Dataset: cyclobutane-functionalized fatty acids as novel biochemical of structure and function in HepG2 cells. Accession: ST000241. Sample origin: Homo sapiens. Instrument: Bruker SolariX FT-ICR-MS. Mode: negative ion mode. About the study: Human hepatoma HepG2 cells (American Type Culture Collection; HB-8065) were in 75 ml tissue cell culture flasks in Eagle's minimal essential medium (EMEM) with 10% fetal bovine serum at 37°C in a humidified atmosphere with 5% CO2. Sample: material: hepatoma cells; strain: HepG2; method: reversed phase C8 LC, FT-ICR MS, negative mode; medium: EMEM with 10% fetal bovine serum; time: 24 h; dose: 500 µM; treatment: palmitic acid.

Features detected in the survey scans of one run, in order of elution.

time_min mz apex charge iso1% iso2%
0.15 671.068 1.0e5 - - -
0.18 649.969 6.2e4 - - -
0.84 671.070 7.5e4 - - -
3.14 648.791 8.0e4 - - -
3.47 671.068 9.9e4 - - -
3.92 981.098 9.8e4 - - -
4.16 648.434 6.1e4 - - -
4.81 827.084 1.1e5 - - -
5.16 671.069 8.9e4 - - -
5.99 671.069 1.0e5 - - -
6.54 648.814 8.1e4 - - -
6.71 648.906 8.4e4 - - -
7.19 671.068 9.6e4 - - -
7.55 648.713 7.1e4 - - -
7.58 827.085 9.6e4 - - -
7.78 827.084 8.1e4 - - -
7.90 648.654 6.8e4 - - -
8.28 671.068 1.0e5 - - -
8.43 827.081 7.6e4 - - -
8.82 671.069 7.0e4 - - -
8.91 827.084 8.9e4 - - -
9.61 671.068 7.7e4 - - -
10.03 671.068 1.2e5 - - -
10.19 827.085 6.1e4 - - -
10.31 671.068 1.2e5 - - -
10.45 827.084 1.1e5 - - -
10.48 981.099 1.0e5 - - -
10.80 981.099 8.9e4 - - -
10.94 459.197 9.6e4 - - -
11.06 827.083 1.0e5 - - -
11.27 827.084 1.1e5 - - -
11.53 450.148 1.0e5 - - -
11.71 827.084 9.4e4 - - -
12.18 671.068 8.3e4 - - -
12.19 827.085 1.1e5 - - -
12.46 827.084 1.0e5 - - -
12.49 758.030 9.6e4 - - -
12.59 421.150 1.1e5 - - -
12.65 448.169 1.2e5 - - -
12.68 671.068 9.7e4 - - -
12.74 544.958 6.3e4 - - -
12.85 827.084 1.0e5 - - -
13.04 671.068 1.3e5 - - -
13.43 828.555 1.3e5 - - -
13.52 776.527 1.1e5 - - -
13.67 671.068 1.0e5 - - -
13.68 806.573 8.5e4 - - -
13.80 388.151 9.6e4 - - -
13.86 776.527 1.0e5 - - -
13.95 265.146 8.6e4 - - -
14.03 827.085 1.2e5 - - -
14.18 827.084 8.6e4 - - -
14.24 828.556 1.2e5 - - -
14.31 802.542 1.2e5 - - -
14.45 827.083 8.7e4 - - -
14.70 647.978 6.7e4 - - -
14.98 777.531 9.7e4 - - -
15.01 829.558 1.2e5 - - -
15.19 647.893 6.8e4 - - -
15.25 832.587 1.0e5 - - -
15.27 311.166 1.1e5 - - -
15.40 827.084 1.2e5 - - -
15.43 671.068 1.3e5 - - -
15.51 777.530 1.3e5 - - -
15.55 803.545 8.0e4 - - -
15.57 832.586 8.6e4 - - -
15.62 647.836 6.9e4 - - -
16.19 747.549 1.1e5 - - -
16.27 671.069 1.3e5 - - -
16.31 833.589 1.0e5 - - -
16.40 621.382 1.1e5 - - -
16.43 671.069 1.0e5 - - -
16.45 827.084 1.2e5 - - -
16.46 744.937 1.2e5 - - -
16.49 647.532 6.5e4 - - -
16.53 808.579 1.0e5 - - -
16.55 385.235 1.1e5 - - -
16.59 805.561 6.9e4 - - -
16.76 808.578 1.1e5 - - -
16.76 833.589 1.1e5 - - -
16.86 854.569 1.3e5 - - -
16.86 805.562 9.9e4 - - -
16.89 671.068 1.2e5 - - -
16.97 647.930 6.7e4 - - -
17.00 827.082 1.0e5 - - -
17.06 803.544 1.2e5 - - -
17.06 805.561 8.3e4 - - -
17.09 833.589 1.1e5 - - -
17.12 339.197 7.7e4 - - -
17.21 827.084 9.5e4 - - -
17.21 301.215 7.5e4 - - -
17.27 805.560 1.0e5 - - -
17.37 833.590 9.1e4 - - -
17.47 502.287 9.9e4 - - -
17.55 150.763 9.2e4 - - -
17.65 803.544 1.2e5 - - -
17.68 805.560 1.3e5 - - -
17.82 833.590 8.1e4 - - -
17.85 671.069 1.2e5 - - -
17.86 339.230 8.8e4 - - -
18.16 489.294 7.5e4 - - -
18.21 827.083 8.7e4 - - -
18.29 671.069 8.1e4 - - -
18.32 803.544 1.0e5 - - -
18.32 827.083 1.0e5 - - -
18.37 253.216 1.2e5 - - -
18.41 816.557 1.1e5 - - -
18.46 747.549 8.8e4 - - -
18.50 803.544 1.0e5 - - -
18.56 671.069 1.2e5 - - -
18.67 504.197 1.3e5 - - -
18.71 855.572 1.1e5 - - -
18.71 425.265 1.0e5 - - -
18.74 379.260 1.3e5 - - -
18.92 411.286 1.0e5 - - -
18.94 367.261 8.5e4 - - -
19.07 303.231 1.1e5 - - -
19.16 827.084 1.1e5 - - -
19.21 778.544 1.3e5 - - -
19.25 817.560 8.1e4 - - -
19.25 180.115 6.3e4 - - -
19.28 855.574 1.0e5 - - -
19.28 268.875 6.5e4 - - -
19.33 540.313 9.0e4 - - -
19.43 806.592 1.1e5 - - -
19.45 747.549 1.2e5 - - -
19.49 817.559 8.5e4 - - -
19.49 720.467 8.3e4 - - -
19.52 804.537 7.9e4 - - -
19.55 506.318 8.1e4 - - -
19.56 347.256 9.9e4 - - -
19.61 301.251 1.1e5 - - -
19.62 775.578 9.2e4 - - -
19.62 557.485 8.5e4 - - -
19.68 268.875 7.4e4 - - -
19.68 305.246 6.4e4 - - -
19.73 1016.794 1.1e5 - - -
19.88 804.577 9.0e4 - - -
20.00 834.596 6.8e4 - - -
20.07 465.298 1.3e5 - - -
20.09 829.559 9.9e4 - - -
20.16 804.576 1.1e5 - - -
20.21 720.467 9.2e4 - - -
20.21 827.085 8.1e4 - - -
20.27 671.068 1.2e5 - - -
20.33 268.537 5.9e4 - - -
20.33 648.659 5.7e4 - - -
20.40 403.302 9.7e4 - - -
20.40 501.307 7.6e4 - - -
20.45 827.085 1.1e5 - - -
20.52 830.550 7.7e4 - - -
20.54 720.467 1.1e5 - - -
20.61 776.582 1.2e5 - - -
20.64 829.559 9.6e4 - - -
20.65 872.540 1.1e5 - - -
20.68 791.544 1.0e5 - - -
20.73 268.875 9.3e4 - - -
20.80 854.568 1.1e5 - - -
20.82 804.590 9.0e4 - - -
20.91 804.526 9.9e4 - - -
21.00 671.069 9.4e4 - - -
21.15 276.875 6.6e4 - - -
21.16 790.542 8.8e4 - - -
21.22 567.526 1.2e5 - - -
21.24 827.084 1.2e5 - - -
21.24 671.069 1.0e5 - - -
21.36 827.084 1.0e5 - - -
21.39 806.542 9.7e4 - - -
21.43 806.593 9.5e4 - - -
21.51 807.558 1.1e5 - - -
21.51 268.875 7.7e4 - - -
21.52 671.068 1.1e5 - - -
21.54 804.526 1.2e5 - - -
21.55 776.582 1.2e5 - - -
21.57 780.549 1.1e5 - - -
21.58 777.530 1.2e5 - - -
21.58 402.298 6.9e4 - - -
21.60 268.537 1.0e5 - - -
21.60 276.875 6.3e4 - - -
21.61 825.528 9.5e4 - - -
21.63 981.099 8.3e4 - - -
21.67 807.558 8.7e4 - - -
21.79 827.085 8.3e4 - - -
21.88 1060.844 1.0e5 - - -
21.90 617.538 9.4e4 - - -
21.91 671.068 1.2e5 - - -
21.93 297.789 1.3e5 2 62 -
21.93 148.642 1.2e5 - - -
22.06 832.589 1.3e5 - - -
22.10 830.592 1.0e5 - - -
22.10 568.352 6.8e4 - - -
22.12 276.875 6.5e4 - - -
22.13 268.875 5.9e4 - - -
22.15 720.523 1.2e5 - - -
22.21 1566.080 1.3e5 - - -
22.28 807.559 1.2e5 - - -
22.33 791.468 1.3e5 - - -
22.34 825.528 1.3e5 - - -
22.36 804.587 1.3e5 - - -
22.39 804.526 1.3e5 - - -
